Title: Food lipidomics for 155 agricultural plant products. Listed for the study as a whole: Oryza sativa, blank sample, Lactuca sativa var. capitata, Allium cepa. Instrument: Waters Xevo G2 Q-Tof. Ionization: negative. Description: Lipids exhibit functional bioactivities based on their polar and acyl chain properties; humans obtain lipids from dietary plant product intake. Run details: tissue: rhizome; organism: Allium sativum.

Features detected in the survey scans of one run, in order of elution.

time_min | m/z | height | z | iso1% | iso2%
9.80 | 324.709 | 2.4e2 | - | - | -
9.80 | 261.892 | 2.3e2 | - | - | -
9.80 | 124.049 | 1.2e2 | - | - | -
9.81 | 150.030 | 1.1e2 | - | - | -
9.81 | 146.878 | 1.5e2 | - | - | -
9.82 | 318.720 | 1.4e2 | - | - | -
9.82 | 110.030 | 1.6e2 | - | - | -
9.82 | 122.037 | 1.4e2 | - | - | -
9.83 | 199.803 | 4.7e2 | - | - | -
9.83 | 324.714 | 2.9e2 | - | - | -
9.83 | 110.041 | 1.2e2 | - | - | -
9.85 | 219.842 | 3.9e2 | - | - | -
9.85 | 226.900 | 1.0e2 | - | - | -
9.86 | 139.004 | 3.0e2 | - | - | -
9.86 | 195.811 | 2.6e2 | - | - | -
9.87 | 671.467 | 4.3e2 | - | - | -
9.87 | 136.053 | 2.5e2 | - | - | -
9.87 | 221.845 | 3.1e2 | - | - | -
9.87 | 320.712 | 1.9e2 | - | - | -
9.87 | 485.276 | 1.8e2 | - | - | -
9.88 | 432.631 | 1.2e2 | - | - | -
9.89 | 109.044 | 4.3e2 | - | - | -
9.89 | 195.808 | 4.1e2 | - | - | -
9.89 | 672.479 | 1.8e2 | - | - | -
9.89 | 123.058 | 1.5e2 | - | - | -
9.89 | 137.010 | 1.0e2 | - | - | -
9.89 | 122.036 | 1.9e2 | - | - | -
9.89 | 137.023 | 1.4e2 | - | - | -
9.90 | 671.466 | 4.6e2 | - | - | -
9.90 | 144.881 | 4.1e2 | - | - | -
9.90 | 142.885 | 3.2e2 | - | - | -
9.90 | 320.718 | 2.7e2 | - | - | -
9.90 | 134.039 | 2.2e2 | - | - | -
9.90 | 119.947 | 1.3e2 | - | - | -
9.90 | 106.041 | 1.3e2 | - | - | -
9.91 | 146.966 | 3.6e2 | - | - | -
9.92 | 324.715 | 2.8e2 | - | - | -
9.93 | 695.465 | 3.5e2 | - | - | -
9.93 | 187.941 | 2.7e2 | - | - | -
9.93 | 130.042 | 1.2e2 | - | - | -
9.93 | 146.970 | 3.6e2 | - | - | -
9.93 | 673.469 | 1.0e2 | - | - | -
9.94 | 322.712 | 4.6e2 | - | - | -
9.94 | 160.845 | 2.0e2 | - | - | -
9.94 | 123.055 | 1.1e2 | - | - | -
9.95 | 221.837 | 2.7e2 | - | - | -
9.95 | 146.964 | 3.6e2 | - | - | -
9.96 | 201.962 | 2.3e2 | - | - | -
9.96 | 696.465 | 1.2e2 | - | - | -
9.96 | 430.637 | 1.2e2 | - | - | -
9.97 | 241.140 | 2.3e2 | - | - | -
9.97 | 257.819 | 1.8e2 | - | - | -
9.97 | 142.883 | 4.5e2 | - | - | -
9.97 | 191.860 | 1.6e2 | - | - | -
9.98 | 320.717 | 3.5e2 | - | - | -
9.98 | 134.033 | 1.4e2 | - | - | -
9.99 | 123.057 | 2.8e2 | - | - | -
9.99 | 146.965 | 4.2e2 | - | - | -
9.99 | 182.838 | 1.9e2 | - | - | -
10.00 | 671.465 | 3.1e2 | - | - | -
10.00 | 144.885 | 2.6e2 | - | - | -
10.00 | 695.470 | 3.3e2 | - | - | -
10.00 | 199.804 | 2.3e2 | - | - | -
10.00 | 257.820 | 1.3e2 | - | - | -
10.01 | 344.186 | 1.4e2 | - | - | -
10.01 | 139.005 | 1.3e2 | - | - | -
10.01 | 113.000 | 1.1e2 | - | - | -
10.02 | 695.458 | 2.1e2 | - | - | -
10.02 | 123.054 | 4.7e2 | - | - | -
10.03 | 101.934 | 2.8e2 | - | - | -
10.03 | 221.842 | 2.2e2 | - | - | -
10.03 | 112.984 | 1.2e2 | - | - | -
10.03 | 672.475 | 1.9e2 | - | - | -
10.04 | 119.947 | 1.0e2 | - | - | -
10.05 | 187.941 | 2.2e2 | - | - | -
10.05 | 320.715 | 2.1e2 | - | - | -
10.05 | 121.031 | 1.2e2 | - | - | -
10.06 | 696.475 | 2.4e2 | - | - | -
10.07 | 693.448 | 2.7e2 | - | - | -
10.08 | 121.024 | 1.0e2 | - | - | -
10.08 | 485.286 | 2.2e2 | - | - | -
10.08 | 199.806 | 1.8e2 | - | - | -
10.08 | 224.904 | 1.5e2 | - | - | -
10.08 | 148.054 | 1.2e2 | - | - | -
10.08 | 189.864 | 1.2e2 | - | - | -
10.09 | 146.969 | 3.6e2 | - | - | -
10.09 | 142.881 | 2.4e2 | - | - | -
10.09 | 197.802 | 2.3e2 | - | - | -
10.10 | 219.844 | 4.0e2 | - | - | -
10.10 | 671.463 | 3.3e2 | - | - | -
10.10 | 672.468 | 2.5e2 | - | - | -
10.10 | 138.020 | 2.3e2 | - | - | -
10.10 | 107.025 | 1.6e2 | - | - | -
10.11 | 300.207 | 2.1e2 | - | - | -
10.11 | 144.886 | 2.1e2 | - | - | -
10.11 | 127.050 | 1.4e2 | - | - | -
10.11 | 221.842 | 4.2e2 | - | - | -
10.12 | 322.717 | 3.0e2 | - | - | -
10.12 | 485.277 | 2.6e2 | - | - | -
10.13 | 162.843 | 2.2e2 | - | - | -
